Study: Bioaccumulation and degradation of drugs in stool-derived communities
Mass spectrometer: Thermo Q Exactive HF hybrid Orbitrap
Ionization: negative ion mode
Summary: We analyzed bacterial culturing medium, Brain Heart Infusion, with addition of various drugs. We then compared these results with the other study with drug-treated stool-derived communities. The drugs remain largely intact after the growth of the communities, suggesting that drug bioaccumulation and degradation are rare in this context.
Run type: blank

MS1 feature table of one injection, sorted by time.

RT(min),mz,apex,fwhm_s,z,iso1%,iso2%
0.34,233.9300,2.1e5,3,-,-,-
0.34,116.9201,2.1e5,2,-,-,-
0.34,229.8742,1.8e5,1,-,-,-
0.34,239.9030,1.5e5,3,-,-,-
0.34,285.9088,1.5e5,7,-,-,-
0.34,255.8223,1.4e5,1,-,-,-
0.34,265.8513,1.4e5,1,-,-,-
0.34,114.9333,1.4e5,1,-,-,-
0.34,257.8193,1.3e5,1,-,-,-
0.34,174.9257,1.3e5,2,-,-,-
0.34,163.8969,1.3e5,1,-,-,-
0.34,221.9027,1.2e5,3,-,-,-
0.34,390.8706,1.1e5,2,-,-,-
0.34,320.8646,1.1e5,1,-,-,-
0.34,307.8562,1.1e5,2,-,-,-
0.34,118.9235,8.9e4,1,-,-,-
0.34,186.9336,8.9e4,1,-,-,-
0.34,339.8386,8.5e4,1,-,-,-
0.34,147.9414,8.2e4,3,-,-,-
0.34,118.9261,7.9e4,1,-,-,-
0.34,421.7974,7.9e4,2,-,-,-
0.34,185.9470,7.2e4,1,-,-,-
0.34,294.8308,6.9e4,1,-,-,-
0.34,113.9255,6.6e4,3,-,-,-
0.34,147.9263,6.0e4,2,-,-,-
0.34,116.9508,5.8e4,1,-,-,-
0.34,223.9003,5.7e4,2,-,-,-
0.34,98.9383,5.7e4,2,-,-,-
0.34,311.8435,5.4e4,2,-,-,-
0.34,493.8197,5.0e4,2,-,-,-
0.34,326.8303,4.9e4,2,-,-,-
0.34,146.0243,4.3e4,2,-,-,-
0.34,335.8624,4.3e4,2,-,-,-
0.34,142.9435,4.0e4,2,-,-,-
0.34,340.8546,3.9e4,2,-,-,-
0.34,174.9556,3.6e4,1,-,-,-
0.34,129.9356,2.7e5,3,-,-,-
0.34,349.8677,2.5e5,3,-,-,-
0.34,258.9161,2.5e5,3,-,-,-
0.34,228.0699,1.4e5,4,-,-,-
0.34,101.9329,1.2e5,3,-,-,-
0.34,160.8414,9.0e4,3,-,-,-
0.34,145.9229,8.8e4,3,-,-,-
0.34,92.0061,7.8e4,4,-,-,-
0.34,334.8637,7.3e4,2,-,-,-
0.34,132.9227,6.9e4,3,-,-,-
0.34,98.9060,6.7e4,2,-,-,-
0.34,194.9050,6.5e4,2,-,-,-
0.34,135.0099,5.8e4,2,-,-,-
0.34,145.9299,5.5e4,2,-,-,-
0.34,298.9431,4.7e4,2,-,-,-
0.34,93.0070,4.7e4,3,-,-,-
0.34,171.9313,4.7e4,2,-,-,-
0.34,303.8617,4.7e4,2,-,-,-
0.34,235.9084,4.5e4,2,-,-,-
0.34,417.8549,4.4e4,1,-,-,-
0.34,209.9267,4.1e4,1,-,-,-
0.34,376.8128,3.6e4,2,-,-,-
0.34,164.8357,3.4e4,2,-,-,-
0.34,384.8462,3.4e4,2,-,-,-
0.34,89.0043,3.4e4,2,-,-,-
0.34,404.8461,2.7e4,2,-,-,-
0.35,180.8991,2.3e5,3,-,-,-
0.35,140.9854,1.7e5,3,-,-,-
0.35,340.8360,1.3e5,3,1,29,-
0.35,142.0503,9.9e4,4,-,-,-
0.35,276.0177,8.6e4,3,-,-,-
0.35,195.0297,8.5e4,2,-,-,-
0.35,247.0006,7.3e4,3,-,-,-
0.35,144.0448,5.4e4,3,-,-,-
0.35,128.0709,5.0e4,3,-,-,-
0.35,223.9084,4.2e4,2,-,-,-
0.35,351.0284,3.9e4,2,-,-,-
0.35,109.0399,3.7e4,3,-,-,-
0.35,138.9062,3.7e4,2,-,-,-
0.35,109.0287,3.6e4,2,-,-,-
0.35,88.0032,3.4e4,3,-,-,-
0.35,264.9920,3.4e4,2,-,-,-
0.35,185.0026,3.3e4,2,-,-,-
0.35,112.0396,3.3e4,3,-,-,-
0.35,112.0033,2.8e4,2,-,-,-
0.36,114.0188,9.5e4,4,-,-,-
0.36,205.0088,8.5e4,4,-,-,-
0.36,335.8914,7.8e4,3,-,-,-
0.36,149.0024,7.3e4,3,-,-,-
0.36,146.9047,5.4e4,3,-,-,-
0.36,180.0662,5.2e4,3,-,-,-
0.36,149.9938,5.0e4,3,-,-,-
0.36,137.0350,4.9e4,3,-,-,-
0.36,244.9856,4.8e4,3,-,-,-
0.36,274.9962,4.7e4,3,-,-,-
0.36,269.0224,4.3e4,2,-,-,-
0.36,127.0506,4.3e4,2,-,-,-
0.36,109.0099,4.0e4,2,-,-,-
0.36,215.0512,3.9e4,2,-,-,-
0.36,411.0463,3.6e4,2,-,-,-
0.36,219.0448,2.9e4,2,-,-,-
0.37,136.9091,1.1e5,3,-,-,-
0.37,655.4222,9.5e4,2,-,-,-
0.37,173.0024,7.6e4,3,-,-,-
0.37,190.8791,7.1e4,3,-,-,-
0.37,308.9983,6.7e4,4,-,-,-
0.37,124.0396,6.4e4,3,-,-,-
0.37,182.9880,6.1e4,3,-,-,-
0.37,129.0298,6.1e4,3,-,-,-
0.37,397.0308,5.7e4,2,-,-,-
0.37,161.0450,5.3e4,3,-,-,-
0.37,170.9870,4.8e4,3,-,-,-
0.37,210.9997,4.7e4,2,-,-,-
0.37,99.0079,4.7e4,3,-,-,-
0.37,122.0240,4.4e4,3,-,-,-
0.37,189.0175,4.4e4,2,-,-,-
0.37,368.9995,4.3e4,2,-,-,-
0.37,233.9706,4.3e4,3,-,-,-
0.37,136.0397,4.1e4,2,-,-,-
0.37,104.0246,4.1e4,2,-,-,-
0.37,96.0082,4.0e4,3,-,-,-
0.37,319.0208,3.9e4,2,-,-,-
0.37,100.0032,3.8e4,3,-,-,-
0.37,139.0142,3.8e4,3,-,-,-
0.37,315.0087,3.7e4,2,-,-,-
0.37,124.9542,3.6e4,2,-,-,-
0.37,100.9526,3.6e4,3,-,-,-
0.37,183.0070,3.5e4,2,-,-,-
0.37,356.9996,3.5e4,2,-,-,-
0.37,369.0190,3.3e4,2,-,-,-
0.37,92.0245,3.1e4,3,-,-,-
0.37,106.0403,3.0e4,3,-,-,-
0.37,375.0279,2.8e4,2,-,-,-
0.37,603.3782,2.4e5,2,1,36,-
0.37,250.1450,1.9e5,2,-,-,-
0.37,90.9868,7.0e4,4,-,-,-
0.37,701.4286,5.9e4,2,-,-,-
0.37,311.0152,4.5e4,2,-,-,-
0.37,451.0392,4.4e4,2,-,-,-
0.37,243.0065,4.2e4,2,-,-,-
0.37,187.1083,4.0e4,3,-,-,-
0.37,263.0142,3.7e4,2,-,-,-
0.37,142.9955,3.7e4,2,-,-,-
0.37,399.0274,3.1e4,2,-,-,-
0.37,200.0337,3.0e4,2,-,-,-
0.38,465.4317,1.4e5,2,-,-,-
0.38,583.3867,1.4e5,2,-,-,-
0.38,341.0044,7.2e4,4,-,-,-
0.38,335.0145,6.0e4,3,-,-,-
0.38,193.0088,5.6e4,3,-,-,-
0.38,286.9963,5.2e4,2,-,-,-
0.38,265.0106,4.9e4,2,-,-,-
0.38,235.0036,4.4e4,2,-,-,-
0.38,437.0241,4.1e4,2,-,-,-
0.38,267.0263,3.9e4,2,-,-,-
0.38,367.0210,3.9e4,2,-,-,-
0.38,435.0278,3.6e4,2,-,-,-
0.39,130.9918,2.0e5,6,-,-,-
0.39,223.1338,1.5e5,2,-,-,-
0.39,130.0502,9.5e4,4,-,-,-
0.39,303.0276,8.6e4,4,-,-,-
0.39,387.0267,6.9e4,4,-,-,-
0.39,253.0306,5.4e4,2,-,-,-
0.39,317.0069,5.2e4,3,-,-,-
0.39,363.0284,4.6e4,3,-,-,-
0.39,343.0214,4.3e4,2,-,-,-
0.39,409.3326,2.7e5,2,-,-,-
0.39,381.3014,2.6e5,2,-,-,-
0.39,439.3795,2.4e5,2,-,-,-
0.39,395.2442,1.9e5,2,-,-,-
0.39,395.3532,1.5e5,2,-,-,-
0.39,451.3435,1.2e5,2,-,-,-
0.39,179.0556,6.3e4,4,-,-,-
0.40,411.3123,2.3e5,2,-,-,-
0.40,439.3432,1.9e5,2,-,-,-
0.40,469.3542,1.2e5,2,-,-,-
0.40,265.1482,1.2e5,2,-,-,-
0.41,339.1451,2.5e5,2,-,-,-
0.41,383.2442,2.4e5,2,-,-,-
0.41,369.2283,2.2e5,2,-,-,-
0.41,385.2968,2.1e5,2,-,-,-
0.41,470.1981,2.1e5,2,-,-,-
0.41,104.0345,2.0e5,30,-,-,-
0.41,459.2243,2.0e5,3,-,-,-
0.41,319.0389,1.5e5,6,-,-,-
0.41,413.1819,1.5e5,3,-,-,-
0.41,355.0203,1.3e5,6,-,-,-
0.41,519.2455,1.1e5,3,-,-,-
0.41,503.2501,9.9e4,3,-,-,-
0.41,307.0027,8.9e4,11,-,-,-
0.41,401.1822,2.7e5,3,-,-,-
0.41,355.1767,2.6e5,2,-,-,-
0.41,401.2185,2.6e5,2,-,-,-
0.41,359.2078,2.6e5,2,-,-,-
0.41,399.2391,2.6e5,2,-,-,-
0.41,229.0717,2.6e5,3,-,-,-
0.41,477.2350,2.5e5,3,-,-,-
0.41,355.2130,2.5e5,3,-,-,-
0.41,399.2029,2.5e5,2,-,-,-
0.41,311.1505,2.3e5,2,-,-,-
0.41,305.0233,2.3e5,4,-,-,-
0.41,431.1932,2.3e5,3,-,-,-
0.41,461.2402,2.3e5,3,-,-,-
0.41,385.1873,2.2e5,3,-,-,-
